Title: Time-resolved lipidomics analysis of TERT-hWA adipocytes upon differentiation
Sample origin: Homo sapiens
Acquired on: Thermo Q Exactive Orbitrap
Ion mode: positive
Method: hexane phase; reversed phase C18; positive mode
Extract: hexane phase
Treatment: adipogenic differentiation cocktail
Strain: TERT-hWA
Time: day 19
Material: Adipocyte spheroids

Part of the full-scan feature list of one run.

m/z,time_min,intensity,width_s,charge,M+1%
281.136,26.33,4.8e4,37,-,-
631.810,26.33,4.6e4,42,-,-
330.264,26.33,4.5e4,24,-,-
317.136,26.33,4.4e4,40,-,-
708.513,26.33,4.4e4,26,-,-
363.311,26.33,4.0e4,45,-,-
369.189,26.33,4.0e4,29,-,-
402.825,26.37,9.0e4,648,-,-
362.227,26.37,4.6e4,37,-,-
311.295,26.37,4.3e4,26,-,-
330.170,26.37,3.6e4,16,-,-
751.563,26.41,4.4e4,21,-,-
478.927,26.41,4.1e4,32,-,-
352.248,26.46,1.3e5,637,-,-
602.851,26.46,7.3e4,256,-,-
670.838,26.46,4.8e4,82,-,-
271.033,26.46,4.6e4,16,-,-
352.234,26.50,4.9e4,16,-,-
326.342,26.50,4.9e4,116,-,-
307.189,26.50,4.2e4,29,-,-
305.172,26.55,5.4e4,132,-,-
480.158,26.59,6.5e4,600,-,-
258.207,26.59,3.8e4,10,-,-
422.327,26.63,1.1e5,659,-,-
615.488,26.68,5.9e4,321,-,-
309.168,26.68,5.7e4,151,-,-
567.574,26.68,5.3e4,86,-,-
374.327,26.68,4.2e4,18,-,-
772.274,26.72,7.5e4,783,1,75
277.216,26.72,4.5e4,29,-,-
279.194,26.76,4.6e4,42,-,-
309.131,26.76,4.3e4,21,-,-
315.253,26.81,1.2e5,723,-,-
541.451,26.81,5.6e4,124,-,-
252.051,26.81,5.0e4,21,-,-
293.197,26.85,1.4e5,1188,-,-
317.305,26.85,6.7e4,597,-,-
368.265,26.85,5.2e4,262,-,-
483.866,26.85,4.6e4,31,-,-
687.202,26.90,9.6e4,515,-,-
